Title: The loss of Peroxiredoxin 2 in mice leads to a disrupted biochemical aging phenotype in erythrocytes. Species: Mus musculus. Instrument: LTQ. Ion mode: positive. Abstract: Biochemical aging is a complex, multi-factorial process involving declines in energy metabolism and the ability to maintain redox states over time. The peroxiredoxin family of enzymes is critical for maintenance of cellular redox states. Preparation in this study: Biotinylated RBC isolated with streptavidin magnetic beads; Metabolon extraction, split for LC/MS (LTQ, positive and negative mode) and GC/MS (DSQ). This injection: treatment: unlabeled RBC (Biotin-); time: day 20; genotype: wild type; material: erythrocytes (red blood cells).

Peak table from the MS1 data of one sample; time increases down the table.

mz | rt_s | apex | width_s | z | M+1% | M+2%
186.1 | 351 | 2.6e4 | 10 | - | - | -
376.3 | 351 | 2.5e4 | 2 | - | - | -
528.2 | 351 | 2.5e4 | 4 | 1 | 32 | -
366.4 | 351 | 2.1e4 | 5 | - | - | -
187.1 | 351 | 2.0e4 | 4 | - | - | -
642.5 | 351 | 1.7e4 | 2 | 1 | 53 | -
612.0 | 351 | 1.6e4 | 3 | - | - | -
153.2 | 351 | 1.6e4 | 9 | - | - | -
225.2 | 351 | 1.4e4 | 10 | - | - | -
496.4 | 351 | 1.4e4 | 5 | - | - | -
424.2 | 351 | 1.3e4 | 6 | - | - | -
294.2 | 351 | 1.3e4 | 6 | - | - | -
738.5 | 351 | 1.3e4 | 4 | - | - | -
711.1 | 351 | 1.2e4 | 2 | - | - | -
145.2 | 351 | 1.2e4 | 5 | - | - | -
292.2 | 351 | 1.1e4 | 4 | - | - | -
236.1 | 351 | 1.1e4 | 6 | - | - | -
158.3 | 351 | 1.0e4 | 4 | - | - | -
233.2 | 351 | 9.1e3 | 5 | - | - | -
509.5 | 351 | 8.1e3 | 4 | - | - | -
116.2 | 351 | 8.1e3 | 7 | - | - | -
266.2 | 351 | 7.1e3 | 5 | - | - | -
374.2 | 351 | 4.8e4 | 4 | - | - | -
129.1 | 351 | 3.1e4 | 9 | - | - | -
197.1 | 351 | 3.0e4 | 12 | - | - | -
598.5 | 351 | 2.4e4 | 3 | 1 | 56 | -
421.2 | 351 | 2.1e4 | 7 | - | - | -
239.1 | 351 | 1.9e4 | 5 | - | - | -
720.6 | 351 | 1.9e4 | 4 | - | - | -
882.8 | 351 | 1.9e4 | 4 | - | - | -
174.2 | 351 | 1.8e4 | 5 | - | - | -
256.2 | 351 | 1.7e4 | 7 | - | - | -
611.1 | 351 | 1.7e4 | 4 | - | - | -
610.1 | 351 | 1.7e4 | 2 | - | - | -
870.8 | 351 | 1.3e4 | 5 | - | - | -
819.4 | 351 | 1.2e4 | 3 | - | - | -
683.9 | 351 | 7.7e3 | 5 | - | - | -
645.6 | 351 | 4.6e4 | 2 | 1 | 36 | -
204.2 | 351 | 3.7e4 | 15 | - | - | -
623.7 | 351 | 3.7e4 | 4 | - | - | -
168.1 | 351 | 3.6e4 | 9 | - | - | -
898.3 | 351 | 3.5e4 | 4 | - | - | -
436.1 | 351 | 3.2e4 | 7 | - | - | -
166.1 | 351 | 3.2e4 | 10 | - | - | -
357.3 | 351 | 2.9e4 | 2 | - | - | -
382.3 | 351 | 2.9e4 | 8 | - | - | -
882.5 | 351 | 2.9e4 | 3 | - | - | -
754.5 | 351 | 2.8e4 | 3 | 1 | 77 | -
826.6 | 351 | 2.8e4 | 5 | - | - | -
604.3 | 351 | 2.7e4 | 3 | - | - | -
795.4 | 351 | 2.5e4 | 3 | - | - | -
313.2 | 351 | 2.3e4 | 4 | - | - | -
899.8 | 351 | 2.2e4 | 4 | - | - | -
744.4 | 351 | 2.2e4 | 3 | 1 | 60 | -
336.7 | 351 | 2.0e4 | 3 | - | - | -
720.1 | 351 | 2.0e4 | 3 | - | - | -
606.2 | 351 | 1.9e4 | 4 | - | - | -
605.1 | 351 | 1.8e4 | 4 | - | - | -
124.1 | 351 | 1.8e4 | 6 | - | - | -
229.2 | 351 | 1.7e4 | 10 | - | - | -
379.3 | 351 | 1.7e4 | 2 | - | - | -
148.3 | 351 | 1.6e4 | 6 | - | - | -
850.4 | 351 | 1.6e4 | 7 | 1 | 67 | -
218.2 | 351 | 1.6e4 | 7 | - | - | -
725.8 | 351 | 1.5e4 | 4 | 1 | 71 | -
216.3 | 351 | 1.5e4 | 13 | - | - | -
430.3 | 351 | 1.5e4 | 2 | - | - | -
306.4 | 351 | 1.4e4 | 4 | - | - | -
194.2 | 351 | 1.4e4 | 7 | - | - | -
241.1 | 351 | 1.4e4 | 3 | - | - | -
269.3 | 351 | 1.3e4 | 4 | - | - | -
302.2 | 351 | 1.3e4 | 5 | - | - | -
248.1 | 351 | 1.2e4 | 10 | - | - | -
219.2 | 351 | 1.2e4 | 6 | - | - | -
170.1 | 351 | 1.2e4 | 8 | - | - | -
647.9 | 351 | 1.2e4 | 3 | - | - | -
380.4 | 351 | 1.2e4 | 6 | - | - | -
561.5 | 351 | 1.2e4 | 2 | - | - | -
352.1 | 351 | 1.0e4 | 9 | - | - | -
260.2 | 351 | 1.0e4 | 9 | - | - | -
193.1 | 351 | 9.8e3 | 7 | - | - | -
473.4 | 351 | 8.7e3 | 4 | - | - | -
679.6 | 351 | 7.5e3 | 2 | - | - | -
284.3 | 352 | 6.7e4 | 2 | 1 | 30 | 19
675.2 | 352 | 3.9e4 | 3 | 1 | 47 | -
373.4 | 352 | 3.5e4 | 4 | - | - | -
601.5 | 352 | 3.1e4 | 2 | - | - | -
821.8 | 352 | 2.7e4 | 4 | - | - | -
554.3 | 352 | 2.5e4 | 2 | - | - | -
280.2 | 352 | 2.1e4 | 11 | - | - | -
884.6 | 352 | 2.0e4 | 2 | - | - | -
586.1 | 352 | 1.9e4 | 2 | - | - | -
358.2 | 352 | 1.8e4 | 8 | - | - | -
856.6 | 352 | 1.7e4 | 3 | - | - | -
459.3 | 352 | 1.6e4 | 5 | - | - | -
461.4 | 352 | 1.3e4 | 5 | - | - | -
912.1 | 352 | 1.3e4 | 4 | - | - | -
214.3 | 352 | 1.2e4 | 8 | - | - | -
672.9 | 352 | 1.2e4 | 7 | - | - | -
226.2 | 352 | 1.2e4 | 7 | - | - | -
